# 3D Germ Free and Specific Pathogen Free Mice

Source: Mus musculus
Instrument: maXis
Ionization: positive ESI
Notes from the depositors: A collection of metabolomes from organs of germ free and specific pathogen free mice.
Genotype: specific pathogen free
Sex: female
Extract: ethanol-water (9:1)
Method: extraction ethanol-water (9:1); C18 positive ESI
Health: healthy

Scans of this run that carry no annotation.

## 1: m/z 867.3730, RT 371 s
453.167, 100.0
454.169, 49.9
455.169, 13.1
123.089, 10.8
457.163, 10.3
462.897, 10.3
633.955, 10.3
230.111, 9.7
751.019, 9.4
281.199, 9.1
535.021, 8.8
605.537, 8.5
218.152, 8.3
453.280, 8.3
467.059, 8.3
799.166, 8.3
427.160, 8.2
699.843, 8.2
741.380, 8.2
580.211, 8.0
395.300, 7.9
653.122, 7.9
478.095, 7.7
454.256, 7.6
498.094, 7.6
638.980, 7.6
393.307, 7.4
828.328, 7.4
469.102, 7.3
437.191, 7.1
395.083, 6.9
750.521, 6.9
833.175, 6.9
401.024, 6.8
456.742, 6.8
477.830, 6.8

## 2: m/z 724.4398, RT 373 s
437.193, 100.0
438.197, 44.3
439.190, 19.4
307.228, 8.0
537.886, 7.6
525.200, 7.5
438.272, 7.4
547.201, 7.1
721.345, 6.9
437.043, 6.8
539.394, 6.8
311.150, 6.6
441.180, 6.6
311.192, 6.4
338.036, 6.4
531.414, 6.3
673.318, 6.2
453.162, 6.0
330.864, 5.9
413.063, 5.9
302.833, 5.7
573.175, 5.7
337.101, 5.6
438.329, 5.6
516.888, 5.6
676.649, 5.6
222.884, 5.5
402.798, 5.4
436.788, 5.4
513.247, 5.4
307.186, 5.3
324.814, 5.3
399.187, 5.3
454.157, 5.3
493.010, 5.3
561.904, 5.2

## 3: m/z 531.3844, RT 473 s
531.387, 100.0
510.979, 16.6
304.107, 14.6
221.021, 14.4
224.889, 13.4
233.115, 13.4
81.074, 13.2
201.087, 13.0
454.209, 12.8
174.068, 12.5
293.174, 12.5
277.193, 12.3
164.929, 12.1
303.016, 12.1
89.067, 11.6
236.133, 11.6
193.203, 10.7
280.859, 10.7
350.256, 10.5
286.833, 10.2
355.210, 10.2
357.236, 10.2
529.340, 10.2
235.092, 10.0
466.239, 10.0
315.188, 9.8
329.202, 9.8
213.114, 9.1
327.099, 8.9
348.276, 8.7
495.878, 8.7
298.260, 8.4
427.197, 8.4
369.276, 8.2
195.105, 7.7
266.143, 7.7

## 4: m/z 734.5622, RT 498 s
184.075, 100.0
186.026, 13.3
184.112, 13.2
185.080, 12.1
316.188, 11.7
405.099, 11.5
205.089, 11.0
439.315, 10.6
638.202, 9.9
296.882, 9.7
445.122, 9.6
455.337, 9.6
700.327, 9.6
104.109, 9.4
333.196, 9.0
555.106, 9.0
449.363, 8.8
204.094, 8.6
184.039, 8.5
286.837, 8.5
375.309, 8.5
393.256, 8.5
142.944, 8.3
147.083, 8.3
205.115, 8.3
321.259, 8.3
397.271, 8.3
505.088, 8.1
164.936, 7.9
191.037, 7.9
263.161, 7.9
421.223, 7.9
496.321, 7.9
473.110, 7.7
375.036, 7.6
513.774, 7.6

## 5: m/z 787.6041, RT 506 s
184.075, 100.0
603.534, 21.1
605.544, 11.4
603.641, 10.0
406.288, 9.6
256.179, 9.3
567.293, 9.3
432.117, 8.9
167.013, 8.8
224.013, 8.5
346.095, 8.2
98.993, 8.0
265.252, 7.8
509.319, 7.7
409.270, 7.6
413.003, 7.6
602.514, 7.6
689.648, 7.4
585.370, 7.3
205.203, 7.2
316.191, 7.2
165.021, 7.0
164.929, 6.8
249.086, 6.8
343.216, 6.8
277.147, 6.6
601.504, 6.6
536.351, 6.5
593.085, 6.5
155.079, 6.4
390.180, 6.2
435.234, 6.2
437.177, 6.2
548.295, 6.2
690.640, 6.2
185.079, 6.1

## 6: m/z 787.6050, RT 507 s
184.075, 100.0
255.124, 10.7
164.935, 10.0
605.554, 10.0
336.260, 9.9
359.291, 9.9
615.499, 9.9
185.085, 9.7
465.202, 9.6
227.088, 9.4
475.241, 9.3
117.093, 9.1
462.415, 9.1
332.080, 9.0
650.526, 9.0
104.113, 8.8
183.983, 8.8
785.576, 8.2
221.016, 8.1
311.189, 7.9
278.105, 7.8
305.024, 7.8
392.323, 7.8
119.908, 7.6
183.877, 7.6
186.078, 7.6
300.861, 7.6
373.241, 7.6
389.164, 7.5
604.600, 7.5
778.444, 7.5
188.117, 7.3
343.176, 7.3
355.938, 7.3
372.999, 7.3
448.231, 7.3

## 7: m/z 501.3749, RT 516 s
501.374, 100.0
137.060, 20.0
165.161, 14.3
317.210, 14.1
368.879, 13.7
277.048, 12.9
124.092, 12.7
142.951, 12.5
150.024, 11.9
265.139, 11.9
299.153, 11.6
446.330, 11.4
108.093, 11.2
441.322, 11.2
301.137, 11.0
214.888, 10.8
134.022, 10.6
152.105, 10.6
317.277, 10.4
123.944, 10.2
230.981, 10.0
321.266, 10.0
407.182, 9.8
439.265, 9.8
377.225, 9.4
100.921, 9.1
131.051, 9.1
376.184, 9.1
270.215, 8.9
447.726, 8.9
329.239, 8.7
184.066, 8.5
373.227, 8.5
184.895, 8.3
186.927, 8.3
276.201, 8.1

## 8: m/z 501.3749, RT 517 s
501.374, 100.0
333.254, 13.2
346.172, 13.0
109.106, 12.1
96.082, 11.9
271.062, 11.9
385.267, 11.9
301.164, 11.0
119.097, 10.8
275.234, 10.6
371.763, 10.6
437.297, 10.6
497.566, 10.6
302.148, 10.5
101.079, 10.3
223.092, 10.1
232.030, 9.9
286.992, 9.7
221.154, 9.5
107.091, 9.4
123.085, 9.4
140.076, 9.2
442.818, 8.6
164.929, 8.4
301.095, 8.4
149.020, 8.3
291.227, 8.3
385.142, 8.3
387.275, 8.3
383.782, 8.1
445.201, 7.9
387.960, 7.7
499.315, 7.7
391.268, 7.5
485.224, 7.3
233.082, 7.2

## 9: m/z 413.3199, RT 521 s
413.323, 100.0
176.125, 19.9
193.089, 16.1
128.047, 14.0
226.273, 13.5
379.266, 13.2
164.936, 13.0
168.080, 13.0
379.308, 12.8
225.040, 12.3
393.334, 12.3
123.082, 12.1
205.120, 11.6
238.100, 11.6
306.865, 11.3
165.133, 10.2
266.116, 10.2
328.225, 9.7
411.298, 9.7
137.097, 9.5
320.307, 9.2
147.118, 9.0
337.206, 8.7
385.282, 8.3
396.209, 8.3
139.106, 7.8
343.259, 6.6
116.073, 5.7

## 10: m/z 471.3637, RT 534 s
471.365, 100.0
469.352, 19.2
180.911, 14.4
265.142, 14.2
79.059, 14.0
123.069, 13.5
186.998, 12.0
174.058, 11.8
342.311, 11.8
147.109, 11.4
335.228, 11.4
213.007, 11.2
251.051, 11.2
169.033, 11.0
321.309, 11.0
333.164, 11.0
341.311, 10.6
419.333, 10.2
421.317, 9.9
328.918, 9.7
212.123, 9.5
229.118, 9.5
299.150, 9.1
301.130, 9.1
433.241, 8.9
286.834, 8.7
407.359, 8.7
415.191, 8.7
203.056, 8.5
179.095, 8.2
98.078, 8.0
308.990, 8.0
112.082, 7.4
363.178, 7.2
290.169, 6.8
375.298, 5.7

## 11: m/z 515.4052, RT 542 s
340.184, 100.0
296.163, 98.6
112.053, 95.7
194.118, 94.2
217.105, 94.2
48.920, 91.3
196.181, 89.9
148.090, 88.4
191.081, 88.4
257.252, 88.4
460.258, 87.0
239.092, 85.5
249.145, 85.5
349.274, 82.7
443.345, 82.7
283.266, 79.7
156.078, 78.3
83.058, 76.8
247.247, 76.8
177.116, 75.4
184.090, 75.4
133.089, 73.9
253.092, 72.4
297.125, 69.6
170.035, 68.1
457.213, 68.1
227.232, 66.7
131.079, 65.2
149.088, 63.8
185.081, 63.8
467.308, 63.8
337.101, 62.3
429.298, 62.3
399.274, 60.9
230.045, 59.4
400.292, 59.4

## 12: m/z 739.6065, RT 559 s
381.298, 100.0
184.076, 41.8
382.297, 37.7
537.401, 13.5
575.514, 12.1
372.170, 10.7
123.047, 10.6
146.986, 10.2
309.322, 10.2
417.259, 10.2
184.895, 10.1
323.175, 10.1
245.115, 9.9
429.291, 9.9
382.374, 9.8
185.080, 9.6
461.423, 9.6
393.292, 9.4
411.304, 9.4
186.087, 9.3
379.236, 9.3
457.325, 9.1
497.128, 9.1
513.472, 9.1
599.429, 9.1
313.278, 8.9
377.257, 8.8
381.165, 8.8
390.305, 8.6
725.677, 8.6
259.047, 8.4
373.233, 8.4
597.467, 8.1
324.223, 7.9
349.223, 7.9
509.355, 7.9

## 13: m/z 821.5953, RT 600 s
821.599, 100.0
538.388, 16.5
184.076, 12.6
818.582, 12.6
101.067, 12.5
617.512, 11.7
616.120, 11.3
537.410, 11.2
704.463, 11.2
399.283, 10.8
258.165, 10.6
691.444, 10.6
293.204, 10.4
618.530, 10.0
806.640, 9.9
118.099, 9.7
494.379, 9.7
817.693, 9.7
403.316, 9.5
139.094, 9.3
591.537, 9.3
800.566, 9.3
308.159, 9.1
694.511, 9.1
764.524, 9.1
284.003, 8.9
357.139, 8.9
457.125, 8.9
519.449, 8.9
685.451, 8.9
184.887, 8.7
458.392, 8.7
547.331, 8.7
720.417, 8.7
277.068, 8.6
361.275, 8.6

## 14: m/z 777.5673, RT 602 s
777.567, 100.0
184.076, 27.2
133.107, 22.1
134.093, 14.4
161.122, 14.0
539.439, 12.5
467.342, 11.6
177.116, 11.4
251.192, 11.4
464.934, 11.2
167.121, 11.0
334.820, 10.9
185.086, 10.7
455.171, 10.7
207.192, 10.5
297.299, 10.3
400.287, 10.3
301.054, 10.1
325.207, 10.1
564.361, 10.1
137.939, 9.9
329.202, 9.9
340.283, 9.9
184.911, 9.8
287.045, 9.8
335.136, 9.8
644.499, 9.8
249.864, 9.6
369.344, 9.6
275.052, 9.4
504.667, 9.4
389.323, 9.2
433.311, 9.2
221.139, 9.0
388.285, 9.0
468.305, 9.0

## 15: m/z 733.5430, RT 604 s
184.076, 100.0
733.540, 90.0
185.084, 14.7
537.397, 8.4
184.131, 8.3
186.087, 8.0
287.693, 8.0
177.132, 7.7
373.298, 7.5
485.715, 7.2
500.097, 7.2
117.095, 6.9
255.067, 6.8
351.083, 6.8
125.846, 6.7
184.020, 6.7
365.235, 6.7
145.091, 6.6
224.022, 6.6
532.597, 6.6
565.388, 6.6
115.080, 6.4
372.172, 6.4
244.169, 6.3
405.159, 6.3
497.159, 6.3
252.091, 6.1
301.130, 6.0
488.246, 5.9
562.517, 5.9
625.382, 5.9
125.009, 5.8
365.132, 5.8
403.197, 5.8
461.099, 5.8
731.561, 5.8

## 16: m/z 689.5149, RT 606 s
689.516, 100.0
373.278, 13.2
568.264, 12.6
221.142, 12.1
279.136, 11.6
575.489, 10.6
227.052, 10.1
289.107, 10.1
146.914, 9.9
218.017, 9.9
229.102, 9.9
489.093, 9.9
154.977, 9.7
209.080, 9.7
413.265, 9.7
669.567, 9.7
87.049, 9.6
585.326, 9.6
264.210, 9.4
271.091, 9.4
349.271, 9.4
537.378, 9.4
124.092, 9.2
447.305, 9.1
473.434, 9.1
632.359, 9.1
373.213, 8.9
503.128, 8.9
549.188, 8.9
647.414, 8.9
184.895, 8.7
208.109, 8.7
269.947, 8.5
359.015, 8.5
687.096, 8.5
389.304, 8.4

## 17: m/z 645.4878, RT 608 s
645.490, 100.0
441.291, 55.0
625.401, 22.4
468.293, 21.5
178.138, 19.9
587.569, 18.5
203.110, 18.2
343.208, 18.0
560.623, 18.0
230.129, 17.7
286.147, 17.4
125.022, 17.1
343.264, 16.8
305.155, 16.3
97.104, 16.0
257.095, 16.0
265.180, 16.0
479.313, 16.0
213.079, 15.7
251.198, 15.7
311.104, 15.5
391.312, 15.5
320.699, 15.2
315.181, 14.9
291.111, 14.6
336.214, 14.6
230.159, 14.4
357.164, 14.1
421.235, 14.1
212.103, 13.8
589.556, 13.8
335.220, 13.5
352.913, 13.5
369.161, 13.5
399.191, 13.5
643.548, 13.5

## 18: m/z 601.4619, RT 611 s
601.461, 100.0
245.132, 15.6
599.487, 14.6
287.854, 13.4
141.912, 12.8
162.999, 11.5
357.156, 10.6
199.098, 10.4
311.286, 10.4
317.216, 10.4
459.685, 10.2
283.218, 10.1
435.356, 10.1
117.093, 9.9
321.229, 9.9
238.060, 9.5
477.325, 9.5
395.303, 9.4
567.405, 9.4
235.204, 9.2
303.213, 9.2
517.374, 9.2
318.283, 9.0
371.162, 8.9
599.379, 8.9
133.086, 8.7
543.018, 8.7
128.858, 8.5
281.128, 8.5
387.247, 8.5
305.199, 8.3
377.236, 8.3
464.188, 8.3
598.634, 8.3
599.812, 8.3
253.193, 8.2

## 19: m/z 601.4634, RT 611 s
601.464, 100.0
184.889, 17.7
151.155, 15.6
160.089, 13.9
487.358, 13.5
537.235, 13.5
247.857, 13.3
288.941, 12.9
95.089, 12.7
599.425, 12.5
435.353, 12.1
389.272, 11.8
457.264, 11.8
230.087, 11.6
286.204, 11.4
598.450, 11.4
237.077, 11.2
314.175, 11.2
434.375, 11.0
206.138, 10.8
233.079, 10.8
111.045, 10.6
158.969, 10.6
499.172, 10.6
599.851, 10.4
191.092, 10.2
121.031, 10.0
380.180, 10.0
280.882, 9.8
377.190, 9.8
508.421, 9.8
511.320, 9.8
544.242, 9.8
107.967, 9.6
255.126, 9.6
303.189, 9.6

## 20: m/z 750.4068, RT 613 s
709.381, 100.0
711.378, 60.9
710.378, 60.4
712.382, 21.2
417.246, 11.7
97.102, 9.8
203.184, 9.8
422.231, 9.3
184.079, 9.0
253.212, 9.0
444.718, 8.9
592.365, 8.6
475.382, 8.5
611.537, 8.3
689.500, 8.2
491.324, 8.1
313.830, 7.9
322.192, 7.9
612.601, 7.9
86.102, 7.8
393.318, 7.8
206.941, 7.7
269.239, 7.7
466.788, 7.7
175.034, 7.6
465.033, 7.6
711.300, 7.6
373.147, 7.4
495.333, 7.4
177.113, 7.3
418.750, 7.3
147.083, 7.2
449.148, 7.2
270.149, 7.0
330.975, 7.0
366.774, 7.0

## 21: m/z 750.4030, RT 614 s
709.380, 100.0
711.377, 49.9
710.382, 23.4
361.268, 17.5
133.104, 11.2
713.381, 10.7
389.296, 9.4
284.957, 8.9
381.806, 8.8
712.396, 8.6
710.468, 7.9
320.190, 7.6
747.488, 7.6
331.941, 7.3
392.235, 7.3
90.987, 6.9
392.282, 6.9
107.064, 6.8
232.954, 6.7
182.776, 6.6
291.263, 6.6
189.050, 6.5
329.234, 6.5
469.260, 6.5
590.048, 6.5
653.487, 6.5
277.246, 6.4
579.147, 6.4
700.799, 6.4
711.278, 6.4
368.130, 6.2
382.175, 6.2
201.086, 6.1
301.167, 6.1
311.310, 6.1
709.175, 6.1

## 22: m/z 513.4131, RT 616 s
513.411, 100.0
179.105, 11.2
371.168, 11.1
343.227, 10.6
126.073, 10.2
80.954, 10.0
469.433, 9.9
381.468, 9.7
93.075, 9.6
112.095, 9.6
243.117, 9.6
255.222, 9.3
107.967, 9.1
196.120, 9.1
242.219, 9.1
249.108, 8.7
202.041, 8.6
183.969, 8.4
287.163, 8.4
511.376, 8.4
315.195, 8.3
256.272, 8.1
80.972, 8.0
331.276, 8.0
355.806, 8.0
368.699, 7.8
115.080, 7.7
301.137, 7.7
376.311, 7.7
125.066, 7.4
137.060, 7.2
185.057, 7.1
465.467, 7.1
247.132, 6.9
471.386, 6.8
99.051, 6.6

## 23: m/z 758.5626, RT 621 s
184.075, 100.0
185.077, 18.7
758.572, 10.9
186.079, 10.2
123.166, 9.1
414.259, 8.7
109.083, 8.1
125.007, 8.1
697.487, 8.0
86.100, 7.9
258.880, 7.6
155.200, 7.4
233.154, 7.4
431.017, 7.3
115.088, 7.1
591.277, 7.1
674.750, 7.1
551.495, 6.9
175.129, 6.8
711.161, 6.8
261.139, 6.7
515.324, 6.7
707.096, 6.7
754.442, 6.7
213.122, 6.5
461.358, 6.4
698.553, 6.4
427.179, 6.2
445.242, 6.2
311.138, 6.1
475.373, 6.1
535.337, 6.1
661.478, 6.1
203.158, 6.0
128.051, 5.9
237.147, 5.8

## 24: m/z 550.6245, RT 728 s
550.626, 100.0
264.266, 16.3
184.897, 13.8
97.070, 11.0
547.330, 9.6
184.986, 9.3
221.015, 9.3
271.107, 9.3
123.042, 9.0
548.469, 8.9
104.992, 8.7
265.173, 8.7
96.929, 8.6
242.215, 8.6
149.136, 8.4
270.780, 8.4
371.241, 8.4
435.754, 8.4
257.114, 8.1
329.143, 8.1
347.018, 8.1
357.272, 8.1
80.956, 8.0
163.002, 8.0
302.130, 8.0
381.153, 8.0
176.066, 7.8
302.092, 7.8
455.356, 7.8
501.385, 7.8
505.309, 7.8
253.145, 7.7
262.110, 7.7
123.124, 7.6
205.129, 7.6
416.369, 7.6

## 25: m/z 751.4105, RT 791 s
709.377, 100.0
710.380, 47.2
711.385, 42.6
226.952, 34.1
712.385, 22.1
361.275, 17.3
713.389, 16.3
81.079, 14.1
389.307, 12.7
393.291, 12.4
476.848, 12.2
216.922, 11.5
185.159, 11.2
387.153, 10.5
396.890, 10.5
99.083, 10.2
135.119, 10.2
200.956, 10.2
365.028, 10.2
165.112, 10.0
259.908, 10.0
352.900, 10.0
362.918, 10.0
369.153, 9.8
177.113, 9.7
184.068, 9.7
208.895, 9.7
378.894, 9.7
161.084, 9.5
345.052, 9.5
419.185, 9.5
310.974, 9.3
344.771, 9.3
567.766, 9.3
628.232, 9.3
712.451, 9.3

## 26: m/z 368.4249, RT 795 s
368.422, 100.0
324.324, 47.7
325.332, 28.4
186.918, 22.9
230.143, 22.9
112.088, 14.2
269.137, 13.8
241.134, 12.8
145.096, 11.8
164.936, 11.6
310.077, 11.6
271.166, 11.2
274.153, 11.2
215.124, 10.3
254.143, 10.3
223.088, 10.1
296.179, 10.1
307.200, 10.1
82.953, 8.9
175.111, 8.9
289.177, 8.9
213.115, 8.5
326.344, 7.7
353.115, 7.3
184.975, 6.7
272.152, 6.7
301.216, 6.7
252.125, 6.5
284.293, 5.1
